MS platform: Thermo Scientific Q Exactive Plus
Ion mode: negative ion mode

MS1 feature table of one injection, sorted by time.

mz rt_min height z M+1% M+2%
116.9286 13.47 1.5e6 - - -
481.3538 13.50 2.0e6 1 31 6
789.1936 13.50 1.3e6 1 27 4
661.1454 13.57 1.1e6 1 23 4
297.2436 13.59 8.6e6 1 20 2
285.2438 13.62 2.0e6 1 17 -
421.2963 13.62 9.9e5 - - -
789.1936 13.65 9.1e5 1 28 5
112.9856 13.79 4.3e6 1 2 -
116.9286 13.79 2.2e6 - - -
84.0092 13.79 2.2e6 1 4 -
115.9208 13.79 1.2e6 - - -
517.3480 13.81 1.2e6 1 18 -
124.0016 13.81 1.0e6 1 3 -
524.3055 13.82 9.8e5 1 32 4
311.2019 13.84 1.1e6 1 25 -
347.1717 13.86 1.4e7 1 22 6
516.3446 13.86 3.8e6 - - -
250.1450 13.86 3.2e6 1 14 -
379.1552 13.86 2.5e6 1 23 3
386.1826 13.86 1.7e6 1 24 5
342.2652 13.86 8.8e5 1 21 -
475.3429 13.88 4.8e6 1 32 38
353.2124 13.91 9.3e5 - - -
367.2466 13.93 3.3e6 1 23 2
335.2359 13.93 2.4e6 1 19 31
116.9286 13.93 2.3e6 - - -
84.0090 13.93 1.9e6 - - -
621.5073 13.93 1.1e6 1 44 -
299.2591 13.95 2.4e8 1 20 2
421.2959 13.95 4.0e7 1 28 4
599.5256 13.95 7.8e6 1 39 8
375.2899 13.95 7.1e6 1 26 3
675.5567 13.95 6.7e6 1 49 12
100.9336 13.95 2.8e6 - - -
345.2646 13.95 2.3e6 1 23 2
144.9235 13.95 9.9e5 - - -
453.2622 13.95 9.6e5 1 23 -
231.9317 13.95 9.3e5 - - -
751.6097 13.96 2.3e7 1 51 15
311.1688 13.96 2.7e6 1 16 4
443.2778 13.96 1.7e6 1 25 -
389.2698 13.98 4.8e6 1 25 -
419.2807 14.04 1.3e6 1 26 -
409.1659 14.07 2.5e6 1 26 4
84.0091 14.07 1.5e6 - - -
309.1744 14.07 9.7e5 1 15 -
297.2437 14.08 1.8e7 1 19 2
343.2492 14.08 9.6e5 1 21 -
392.2480 14.08 9.2e5 1 21 2
84.0092 14.10 1.1e6 - - -
851.7479 14.16 1.1e6 1 55 19
271.2281 14.18 4.9e6 1 17 2
305.1760 14.20 6.4e6 1 20 2
84.0092 14.20 1.4e6 - - -
84.0090 14.26 1.4e6 - - -
403.2856 14.26 9.2e6 1 27 4
488.3022 14.26 1.5e6 1 31 6
301.2177 14.26 8.9e5 1 21 -
84.0090 14.28 1.5e6 - - -
481.2995 14.31 1.8e6 - - -
112.9856 14.31 3.6e6 - - -
115.9207 14.35 1.7e6 1 1 -
271.2280 14.43 3.4e7 1 17 1
356.2445 14.43 2.2e6 1 19 3
84.0091 14.43 2.0e6 - - -
339.2154 14.43 1.3e6 1 19 2
543.4634 14.43 1.2e6 1 34 -
378.2264 14.43 9.9e5 1 21 3
106.0411 14.46 1.1e6 - - -
285.2437 14.47 4.4e6 1 18 2
144.9235 14.48 1.9e6 - - -
100.9336 14.51 3.6e6 - - -
115.9207 14.51 3.3e6 1 1 10
84.0091 14.51 3.2e6 1 3 -
116.9285 14.51 3.0e6 - - -
327.2331 14.51 2.8e6 1 25 3
169.0256 14.51 8.8e5 1 6 1
417.3013 14.58 3.1e6 1 29 5
339.2331 14.59 1.7e7 1 25 3
327.2908 14.62 3.7e6 1 20 2
481.2996 14.63 1.0e7 1 31 4
100.9336 14.63 2.2e6 - - -
115.9207 14.64 2.1e6 - - -
106.0411 14.68 1.1e6 1 5 -
100.9336 14.74 2.6e6 - - -
144.9235 14.74 1.8e6 - - -
84.0091 14.74 2.4e6 1 4 -
407.1501 14.77 2.8e6 1 25 5
100.9336 14.79 4.6e6 - - -
293.1794 14.80 3.3e6 1 15 4
144.9235 14.80 2.6e6 1 1 1
116.9285 14.80 2.5e6 - - -
285.2437 14.80 1.6e6 1 18 -
458.2950 14.81 9.6e5 1 26 4
84.0091 14.84 1.8e6 - - -
116.9286 14.87 1.3e6 - - -
325.1846 14.87 1.1e6 1 19 4
84.0091 14.91 1.9e6 - - -
100.9337 14.92 1.6e6 - - -
106.0411 14.95 9.4e5 1 5 -
112.9857 15.02 3.6e6 - - -
84.0091 15.09 1.6e6 - - -
112.9856 15.10 3.7e6 1 2 -
106.0411 15.11 1.0e6 - - -
100.9336 15.16 1.5e6 - - -
84.0091 15.18 1.6e6 - - -
299.2593 15.18 1.4e6 1 19 2
84.0091 15.21 1.8e6 - - -
106.0411 15.22 9.1e5 - - -
144.9235 15.23 2.7e6 - - -
116.9286 15.23 1.2e6 - - -
394.3329 15.23 8.7e5 1 25 4
100.9336 15.24 4.0e6 - - -
325.1846 15.24 9.0e5 1 18 5
115.9207 15.25 5.0e6 - - -
84.0091 15.30 1.8e6 - - -
106.0411 15.31 9.9e5 1 5 -
100.9336 15.36 3.6e6 - - -
144.9235 15.36 2.4e6 - - -
459.3481 15.36 3.1e6 1 32 5
84.0091 15.40 1.5e6 - - -
115.9207 15.42 4.5e6 1 0 -
106.0411 15.43 1.3e6 1 5 -
84.0091 15.46 1.8e6 1 4 -
106.0411 15.49 1.5e6 1 6 -
84.0091 15.54 1.7e6 - - -
106.0411 15.58 9.1e5 1 5 -
84.0091 15.61 1.3e6 - - -
106.0411 15.62 1.2e6 1 5 -
100.9336 15.64 1.4e6 1 0 -
144.9236 15.64 1.1e6 - - -
84.0091 15.66 1.3e6 - - -
106.0411 15.66 2.0e6 1 5 -
84.0091 15.67 1.3e6 - - -
84.0091 15.70 1.5e6 - - -
84.0091 15.76 1.4e6 - - -
84.0092 15.78 1.4e6 - - -
106.0411 15.78 1.3e6 - - -
84.0091 15.80 1.3e6 - - -
112.9856 15.84 1.6e6 - - -
115.9207 15.85 3.1e6 - - -
84.0092 15.85 2.3e6 - - -
144.9235 15.85 1.6e6 - - -
100.9336 15.87 2.2e6 - - -
84.0091 15.88 3.5e6 1 4 1
169.0256 15.88 1.2e6 1 7 1
84.0091 15.95 2.8e6 - - -
106.0410 15.95 1.4e6 - - -
144.9235 15.96 1.4e6 - - -
183.9344 15.96 8.6e5 1 2 3
84.0091 15.96 2.8e6 - - -
106.0411 16.03 1.4e6 1 5 -
84.0091 16.05 1.6e6 - - -
84.0091 16.07 1.5e6 - - -
144.9235 16.09 2.2e6 1 1 3
115.9207 16.09 4.4e6 - - -
100.9336 16.09 2.7e6 - - -
84.0091 16.11 1.4e6 - - -
84.0091 16.22 1.4e6 1 4 -
84.0091 16.25 1.5e6 - - -
84.0090 16.27 1.3e6 - - -
106.0411 16.28 1.2e6 - - -
106.0411 16.31 1.9e6 1 5 -
84.0091 16.37 1.6e6 - - -
84.0092 16.38 1.4e6 - - -
144.9236 16.39 9.2e5 - - -
106.0410 16.41 1.8e6 1 5 -
106.0411 16.44 1.4e6 1 5 -
84.0092 16.44 1.3e6 - - -
144.9236 16.45 9.5e5 - - -
100.9336 16.47 1.0e6 - - -
115.9208 16.49 1.9e6 - - -
84.0091 16.51 1.4e6 - - -
144.9236 16.52 9.6e5 - - -
84.0091 16.52 1.2e6 - - -
106.0411 16.54 1.2e6 1 6 -
106.0411 16.54 1.4e6 1 5 -
84.0091 16.55 1.3e6 - - -
144.9235 16.57 9.3e5 - - -
100.9337 16.59 1.2e6 1 0 -
106.0411 16.60 3.0e6 - - -
84.0091 16.62 1.6e6 1 4 -
144.9236 16.62 1.1e6 - - -
106.0411 16.65 1.3e6 1 6 -
106.0411 16.69 2.1e6 1 5 -
144.9236 16.73 1.1e6 - - -
115.9207 16.74 2.2e6 - - -
100.9336 16.75 1.2e6 - - -
100.9337 16.79 1.2e6 - - -
115.9207 16.80 2.2e6 - - -
84.0091 16.82 1.2e6 - - -
106.0411 16.83 1.3e6 1 5 -
144.9235 16.83 1.1e6 - - -
144.9236 16.87 1.1e6 - - -
115.9207 16.90 2.5e6 - - -
106.0411 16.92 9.9e5 - - -
84.0091 16.93 1.5e6 1 4 1
115.9207 16.94 3.0e6 1 0 -
100.9336 16.94 1.9e6 - - -
84.0091 16.94 1.5e6 1 4 1
144.9235 16.94 1.5e6 - - -
124.0016 16.94 9.6e5 - - -
183.9345 16.94 9.3e5 1 2 3
84.0091 17.04 1.0e6 - - -
115.9207 17.08 2.6e6 1 0 -
144.9235 17.08 1.3e6 - - -
100.9336 17.10 1.6e6 - - -
84.0091 17.13 1.0e6 - - -
144.9235 17.15 1.4e6 - - -
100.9336 17.17 1.9e6 - - -
84.0091 17.18 1.1e6 - - -
115.9207 17.19 2.9e6 - - -
106.0410 17.19 1.4e6 1 5 -
84.0091 17.21 1.3e6 1 3 -
144.9235 17.22 1.6e6 - - -
115.9207 17.28 3.0e6 - - -
106.0411 17.30 9.1e5 1 5 -
115.9207 17.31 3.2e6 - - -
100.9336 17.31 2.0e6 1 0 -
144.9235 17.33 1.6e6 - - -
84.0091 17.33 9.5e5 - - -
112.9856 17.35 2.8e6 - - -
115.9207 17.40 2.6e6 - - -
144.9235 17.40 1.4e6 - - -
124.0016 17.41 1.9e6 1 3 -
191.0076 17.41 8.6e5 1 6 1
115.9208 17.50 2.7e6 - - -
112.9856 17.53 2.8e6 - - -
106.0411 17.56 1.0e6 1 4 -
115.9207 17.58 3.2e6 - - -
112.9857 17.59 3.1e6 - - -
100.9336 17.64 2.2e6 - - -
112.9857 17.68 3.8e6 - - -
100.9336 17.68 2.4e6 - - -
144.9235 17.68 1.9e6 - - -
112.9857 17.75 3.6e6 - - -
84.0091 17.75 9.6e5 - - -
100.9336 17.81 2.2e6 - - -
112.9857 17.83 3.8e6 - - -
144.9235 17.83 2.0e6 - - -
423.3482 17.89 1.7e6 1 28 5
106.0411 17.89 1.1e6 - - -
397.3324 17.90 1.8e6 1 25 4
84.0091 17.90 9.3e5 1 4 -
100.9336 17.91 2.5e6 - - -
84.9908 17.98 9.6e5 - - -
183.9345 18.01 1.9e6 1 2 2
116.9209 18.01 1.2e6 1 8 -
100.9336 18.02 2.2e7 1 0 3
115.9207 18.02 1.1e7 - - -
144.9235 18.02 1.0e7 1 1 1
146.9660 18.02 3.2e6 - - -
101.9338 18.02 2.4e6 1 5 -
129.9758 18.02 1.7e6 - - -
99.9259 18.02 1.7e6 1 5 2
145.9237 18.02 1.1e6 1 10 -
101.9809 18.02 1.1e6 - - -
197.9633 18.02 1.0e6 - - -
98.9392 18.02 1.0e6 - - -
112.9857 18.04 6.2e7 1 2 -
134.8948 18.04 4.6e6 - - -
465.3047 18.04 2.8e6 1 30 3
136.8917 18.04 1.5e6 - - -
339.2002 18.04 1.3e6 1 20 -
94.9809 18.04 1.3e6 - - -
293.1796 18.04 9.0e5 1 13 -
102.9569 18.05 3.2e6 - - -
265.1482 18.05 1.8e6 1 13 5
325.1846 18.05 1.3e6 1 19 3
104.9539 18.05 1.1e6 - - -
248.9608 18.06 1.5e7 1 4 -
316.9483 18.06 1.4e7 1 6 -
384.9358 18.06 8.3e6 - - -
180.9733 18.06 8.2e6 - - -
452.9233 18.06 6.4e6 - - -
520.9109 18.06 4.4e6 - - -
231.9319 18.06 3.6e6 - - -
588.8984 18.06 3.4e6 - - -
306.9195 18.06 1.7e6 - - -
299.9195 18.06 1.4e6 - - -
238.9320 18.06 1.3e6 - - -
374.9069 18.06 1.2e6 - - -
810.5746 18.06 1.0e6 1 51 9
367.9067 18.06 9.5e5 - - -
442.8945 18.06 9.5e5 - - -
132.8680 18.08 2.0e6 - - -
134.8654 18.08 1.7e6 - - -
146.9235 18.09 9.6e5 - - -
160.8423 18.12 5.7e6 - - -
197.8082 18.12 5.6e6 - - -
162.8393 18.12 5.1e6 1 3 31
195.8112 18.12 4.3e6 - - -
199.8053 18.12 2.6e6 - - -
205.8400 18.12 2.5e6 - - -
207.8370 18.12 2.3e6 - - -
146.9661 18.17 9.6e5 - - -
116.9286 18.21 3.1e6 - - -
190.9288 18.23 1.5e6 1 3 -
146.9389 18.23 8.5e5 1 2 -
116.9287 18.35 2.4e6 - - -
146.9661 18.45 9.0e5 - - -
146.9662 18.54 8.9e5 - - -
